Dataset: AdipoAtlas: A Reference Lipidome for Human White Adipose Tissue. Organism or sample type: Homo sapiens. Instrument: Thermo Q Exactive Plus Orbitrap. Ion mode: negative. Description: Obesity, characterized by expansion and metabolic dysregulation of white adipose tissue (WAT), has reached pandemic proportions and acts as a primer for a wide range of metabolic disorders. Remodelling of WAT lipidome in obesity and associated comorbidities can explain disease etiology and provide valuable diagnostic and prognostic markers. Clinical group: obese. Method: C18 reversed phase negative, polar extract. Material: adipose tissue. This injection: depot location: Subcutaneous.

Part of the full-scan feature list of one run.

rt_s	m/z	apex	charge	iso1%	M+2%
1652	362.880	4.0e4	-	-	-
1652	314.924	3.8e4	-	-	-
1652	322.844	3.7e4	-	-	-
1652	638.834	5.6e5	1	14	-
1652	248.900	3.6e5	-	-	-
1652	486.882	2.9e5	1	17	15
1652	446.845	2.4e5	-	-	-
1652	334.658	2.1e5	-	-	-
1652	644.791	2.0e5	-	-	-
1652	456.863	1.2e5	-	-	-
1652	278.908	8.7e4	-	-	-
1652	444.882	8.0e4	-	-	-
1652	842.736	7.7e4	-	-	-
1652	362.873	7.6e4	-	-	-
1652	336.655	7.3e4	-	-	-
1652	292.929	6.4e4	-	-	-
1652	512.869	4.5e4	-	-	-
1652	1040.680	4.3e4	-	-	-
1652	294.893	4.2e4	-	-	-
1652	642.827	4.1e4	-	-	-
1652	140.898	3.9e4	-	-	-
1652	390.874	3.7e4	-	-	-
1652	616.804	3.7e4	-	-	-
1653	570.847	1.2e6	1	10	-
1653	102.902	5.6e5	-	-	-
1653	330.662	3.5e5	-	-	-
1653	332.660	3.1e5	-	-	-
1653	768.792	2.1e5	1	13	-
1653	616.840	1.5e5	1	27	-
1653	586.821	1.1e5	-	-	-
1653	836.779	1.0e5	-	-	-
1653	684.827	9.3e4	-	-	-
1653	430.860	9.2e4	-	-	-
1653	654.808	8.9e4	-	-	-
1653	305.926	7.7e4	-	-	-
1653	388.875	6.0e4	-	-	-
1653	560.817	6.0e4	-	-	-
1653	168.837	5.1e4	-	-	-
1653	650.747	4.7e4	-	-	-
1653	218.982	4.6e4	-	-	-
1653	334.893	4.4e4	-	-	-
1653	972.694	4.3e4	-	-	-
1653	424.851	3.7e4	-	-	-
1653	402.917	3.7e4	-	-	-
1653	134.866	1.0e6	-	-	-
1653	178.978	3.7e5	-	-	-
1653	418.894	3.5e5	1	17	16
1653	576.803	3.2e5	-	-	-
1653	378.858	3.1e5	-	-	-
1653	294.885	2.0e5	-	-	-
1653	503.863	1.9e5	-	-	-
1653	155.876	1.5e5	-	-	-
1653	574.840	8.9e4	-	-	-
1653	376.894	8.4e4	-	-	-
1653	904.706	6.9e4	-	-	-
1653	560.827	4.8e4	-	-	-
1653	492.839	4.8e4	-	-	-
1653	492.830	4.4e4	-	-	-
1653	280.905	4.3e4	-	-	-
1653	712.717	3.9e4	-	-	-
1653	504.855	3.8e4	-	-	-
1654	700.805	4.6e5	1	13	-
1654	508.816	3.3e5	-	-	-
1654	774.748	1.1e5	-	-	-
1654	520.832	6.3e4	-	-	-
1654	348.940	5.7e4	-	-	-
1654	666.811	5.7e4	-	-	-
1654	716.779	5.1e4	-	-	-
1654	554.772	4.2e4	-	-	-
1654	536.823	4.0e4	-	-	-
1654	966.737	3.8e4	-	-	-
1654	734.798	3.8e4	-	-	-
1654	638.774	2.3e5	-	-	-
1654	328.665	1.5e5	-	-	-
1654	373.905	1.4e5	-	-	-
1654	506.852	1.1e5	-	-	-
1654	898.750	8.9e4	-	-	-
1654	550.814	5.6e4	-	-	-
1654	418.858	5.6e4	-	-	-
1654	582.760	5.4e4	-	-	-
1654	384.814	4.6e4	-	-	-
1654	150.954	4.1e4	-	-	-
1655	706.761	1.7e5	-	-	-
1655	174.952	1.7e5	-	-	-
1655	246.788	8.1e4	-	-	-
1655	636.810	7.0e4	-	-	-
1655	598.824	4.9e4	-	-	-
1655	746.798	4.7e4	-	-	-
1655	308.907	3.2e5	1	9	-
1655	244.790	3.1e5	-	-	-
1655	202.799	2.8e5	-	-	-
1655	180.912	2.0e5	-	-	-
1655	176.952	1.9e5	-	-	-
1655	548.816	1.3e5	-	-	-
1655	892.733	1.2e5	1	25	-
1655	548.852	1.0e5	1	27	-
1655	322.887	1.0e5	-	-	-
1655	344.687	9.9e4	-	-	-
1655	830.702	5.3e4	-	-	-
1655	680.772	5.0e4	-	-	-
1655	650.790	4.0e4	-	-	-
1655	796.768	3.9e4	-	-	-
1655	704.798	3.9e4	-	-	-
1655	592.777	3.8e4	-	-	-
1656	200.800	1.2e6	-	-	-
1656	100.905	1.2e6	-	-	-
1656	100.904	8.7e5	-	-	-
1656	632.817	7.6e5	1	13	-
1656	242.793	5.2e5	-	-	-
1656	189.008	4.9e5	1	5	-
1656	153.878	2.4e5	-	-	-
1656	830.763	1.9e5	1	19	-
1656	144.894	1.5e5	-	-	-
1656	321.904	1.3e5	-	-	-
1656	338.693	1.2e5	-	-	-
1656	210.884	1.0e5	-	-	-
1656	189.838	9.3e4	-	-	-
1656	518.833	9.3e4	-	-	-
1656	678.774	9.1e4	-	-	-
1656	836.719	9.0e4	-	-	-
1656	221.025	9.0e4	-	-	-
1656	740.744	8.9e4	-	-	-
1656	296.882	7.3e4	-	-	-
1656	568.823	6.4e4	-	-	-
1656	802.714	6.0e4	-	-	-
1656	663.803	5.9e4	-	-	-
1656	514.772	5.5e4	-	-	-
1656	1034.664	5.1e4	-	-	-
1656	616.743	5.0e4	-	-	-
1656	731.789	4.8e4	-	-	-
1656	644.730	4.8e4	-	-	-
1656	146.923	4.7e4	-	-	-
1656	596.809	4.4e4	-	-	-
1656	870.702	4.3e4	-	-	-
1656	203.060	4.0e4	-	-	-
1656	221.800	4.0e4	-	-	-
1656	201.865	3.8e4	-	-	-
1656	564.830	8.1e5	1	10	-
1656	240.795	4.9e5	-	-	-
1656	310.870	4.1e5	-	-	-
1656	440.828	3.2e5	-	-	-
1656	610.787	2.7e5	-	-	-
1656	762.775	2.6e5	1	16	-
1656	694.788	2.3e5	1	19	-
1656	298.699	2.2e5	-	-	-
1656	342.689	2.0e5	-	-	-
1656	144.895	2.0e5	-	-	-
1656	480.829	1.8e5	-	-	-
1656	350.871	1.5e5	-	-	-
1656	768.732	1.4e5	-	-	-
1656	187.839	1.3e5	-	-	-
1656	130.966	1.3e5	-	-	-
1656	306.910	1.3e5	-	-	-
1656	700.744	9.8e4	-	-	-
1656	898.690	7.2e4	-	-	-
1656	594.813	5.5e4	-	-	-
1656	177.952	5.4e4	-	-	-
1656	1022.690	5.3e4	-	-	-
1656	648.791	5.1e4	-	-	-
1656	314.900	4.8e4	-	-	-
1656	1028.646	4.7e4	-	-	-
1656	808.732	4.1e4	-	-	-
1656	1028.707	3.9e4	-	-	-
1657	142.896	4.4e5	-	-	-
1657	296.701	2.5e5	-	-	-
1657	294.704	1.6e5	-	-	-
1657	438.865	1.5e5	-	-	-
1657	824.746	1.1e5	1	22	-
1657	300.697	1.0e5	-	-	-
1657	960.720	7.8e4	-	-	-
1657	396.863	6.1e4	-	-	-
1657	966.676	6.0e4	-	-	-
1657	697.796	4.9e4	-	-	-
1657	241.858	4.7e4	-	-	-
1657	576.743	4.5e4	-	-	-
1657	243.856	4.2e4	-	-	-
1657	206.834	1.2e6	-	-	-
1657	172.873	1.2e6	-	-	-
1657	178.978	6.6e5	-	-	-
1657	210.829	3.4e5	-	-	-
1657	153.878	2.4e5	-	-	-
1657	570.786	2.3e5	-	-	-
1657	155.877	2.2e5	-	-	-
1657	612.784	1.1e5	-	-	-
1657	157.875	6.1e4	-	-	-
1657	629.809	4.7e4	-	-	-
1657	728.782	4.4e4	-	-	-
1657	442.861	3.8e4	-	-	-
1657	601.802	3.8e4	-	-	-
1658	128.883	1.1e6	-	-	-
1658	166.839	5.3e5	-	-	-
1658	542.799	3.3e5	1	12	45
1658	340.691	2.2e5	-	-	-
1658	199.866	1.4e5	-	-	-
1658	672.757	1.3e5	-	-	-
1658	482.827	8.1e4	-	-	-
1658	742.742	7.0e4	-	-	-
1658	182.946	7.0e4	-	-	-
1658	528.822	7.0e4	-	-	-
1658	656.784	6.5e4	-	-	-
